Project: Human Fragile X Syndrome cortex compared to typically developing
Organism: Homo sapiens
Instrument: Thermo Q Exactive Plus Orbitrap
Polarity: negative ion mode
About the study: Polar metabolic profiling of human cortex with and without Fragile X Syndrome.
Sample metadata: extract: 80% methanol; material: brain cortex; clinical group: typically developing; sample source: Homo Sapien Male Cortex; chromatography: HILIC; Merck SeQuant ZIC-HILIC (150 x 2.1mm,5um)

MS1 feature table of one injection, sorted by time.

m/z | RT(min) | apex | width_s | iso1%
175.115 | 6.25 | 4.2e4 | 127 | -
225.024 | 6.25 | 3.2e4 | 16 | -
215.837 | 6.25 | 3.1e4 | 19 | -
227.165 | 6.25 | 3.1e4 | 12 | -
79.956 | 6.28 | 2.7e5 | 10 | -
346.081 | 6.28 | 1.7e5 | 15 | -
87.007 | 6.28 | 1.6e5 | 19 | -
138.019 | 6.28 | 4.8e4 | 76 | -
146.972 | 6.28 | 4.0e4 | 14 | -
121.028 | 6.30 | 2.8e5 | 4 | -
190.043 | 6.30 | 2.0e5 | 22 | -
317.018 | 6.30 | 1.3e5 | 14 | 8
125.990 | 6.30 | 1.0e5 | 20 | -
293.115 | 6.30 | 5.9e4 | 33 | 20
272.972 | 6.30 | 4.4e4 | 11 | -
122.975 | 6.30 | 4.2e4 | 20 | -
228.099 | 6.30 | 4.0e4 | 24 | -
399.108 | 6.30 | 3.9e4 | 13 | 11
106.980 | 6.33 | 2.4e5 | 17 | -
105.045 | 6.33 | 4.4e4 | 9 | -
168.102 | 6.33 | 4.3e4 | 39 | -
347.995 | 6.33 | 3.9e4 | 13 | -
144.957 | 6.33 | 3.1e4 | 12 | -
79.956 | 6.35 | 2.8e5 | 10 | -
155.045 | 6.35 | 1.2e5 | 20 | -
223.028 | 6.35 | 6.3e4 | 20 | -
369.061 | 6.35 | 6.1e4 | 11 | 6
476.183 | 6.35 | 5.0e4 | 34 | 25
340.014 | 6.35 | 4.7e4 | 14 | -
159.048 | 6.35 | 4.3e4 | 17 | -
376.934 | 6.35 | 3.8e4 | 14 | -
273.110 | 6.35 | 3.1e4 | 17 | -
113.023 | 6.37 | 6.3e4 | 27 | -
215.067 | 6.37 | 4.9e4 | 38 | -
124.998 | 6.37 | 4.6e4 | 9 | -
185.042 | 6.37 | 3.9e4 | 13 | -
96.044 | 6.40 | 1.3e5 | 22 | -
164.064 | 6.40 | 1.0e5 | 20 | -
146.081 | 6.40 | 7.0e4 | 19 | -
184.004 | 6.40 | 5.5e4 | 17 | -
168.049 | 6.40 | 4.3e4 | 17 | -
201.124 | 6.40 | 4.3e4 | 19 | -
89.028 | 6.40 | 4.1e4 | 20 | -
391.572 | 6.40 | 3.1e4 | 27 | -
110.023 | 6.40 | 3.1e4 | 22 | -
213.149 | 6.40 | 3.1e4 | 32 | -
96.008 | 6.40 | 2.9e4 | 10 | -
265.044 | 6.42 | 4.0e4 | 13 | -
299.007 | 6.42 | 3.6e4 | 10 | -
116.065 | 6.42 | 3.2e4 | 13 | -
359.077 | 6.43 | 3.1e4 | 10 | -
117.074 | 6.45 | 3.5e5 | 9 | -
185.092 | 6.45 | 2.5e5 | 29 | -
166.065 | 6.45 | 3.4e4 | 42 | -
278.939 | 6.45 | 3.1e4 | 11 | -
115.075 | 6.47 | 2.6e5 | 69 | -
165.076 | 6.47 | 1.5e5 | 17 | -
233.078 | 6.47 | 9.2e4 | 17 | 4
116.066 | 6.47 | 5.6e4 | 12 | -
917.480 | 6.47 | 3.3e4 | 37 | -
103.058 | 6.47 | 3.1e4 | 9 | -
189.077 | 6.47 | 3.0e4 | 16 | -
189.087 | 6.50 | 1.6e5 | 27 | -
971.909 | 6.50 | 1.0e5 | 17 | -
127.075 | 6.50 | 5.7e4 | 55 | -
258.921 | 6.50 | 4.2e4 | 81 | -
157.025 | 6.50 | 4.1e4 | 12 | -
118.040 | 6.50 | 4.1e4 | 6 | -
217.108 | 6.50 | 3.9e4 | 39 | -
126.091 | 6.50 | 3.4e4 | 58 | -
174.954 | 6.50 | 3.1e4 | 19 | -
413.124 | 6.52 | 2.0e5 | 39 | -
365.999 | 6.52 | 1.0e5 | 19 | -
171.040 | 6.52 | 8.6e4 | 19 | -
78.958 | 6.52 | 4.5e4 | 16 | -
367.053 | 6.52 | 4.4e4 | 14 | -
125.096 | 6.52 | 3.9e4 | 38 | -
974.881 | 6.52 | 3.5e4 | 10 | -
89.014 | 6.54 | 5.4e4 | 12 | -
89.050 | 6.54 | 5.3e4 | 17 | -
417.078 | 6.54 | 4.5e4 | 14 | -
168.049 | 6.54 | 4.4e4 | 20 | -
128.071 | 6.54 | 4.4e4 | 20 | -
110.975 | 6.54 | 3.8e4 | 13 | -
136.996 | 6.54 | 3.7e4 | 9 | -
247.051 | 6.54 | 3.3e4 | 13 | -
215.103 | 6.57 | 2.5e5 | 27 | -
366.050 | 6.57 | 2.1e5 | 19 | -
95.979 | 6.57 | 1.5e5 | 63 | -
151.017 | 6.57 | 1.4e5 | 14 | -
151.043 | 6.57 | 1.2e5 | 7 | -
151.005 | 6.57 | 9.1e4 | 7 | -
784.151 | 6.57 | 7.9e4 | 30 | -
151.085 | 6.57 | 7.8e4 | 17 | -
151.039 | 6.57 | 6.5e4 | 6 | -
117.068 | 6.57 | 4.9e4 | 19 | -
426.119 | 6.57 | 4.2e4 | 13 | -
153.026 | 6.57 | 3.7e4 | 16 | -
124.039 | 6.57 | 3.7e4 | 32 | -
153.029 | 6.59 | 2.6e5 | 29 | -
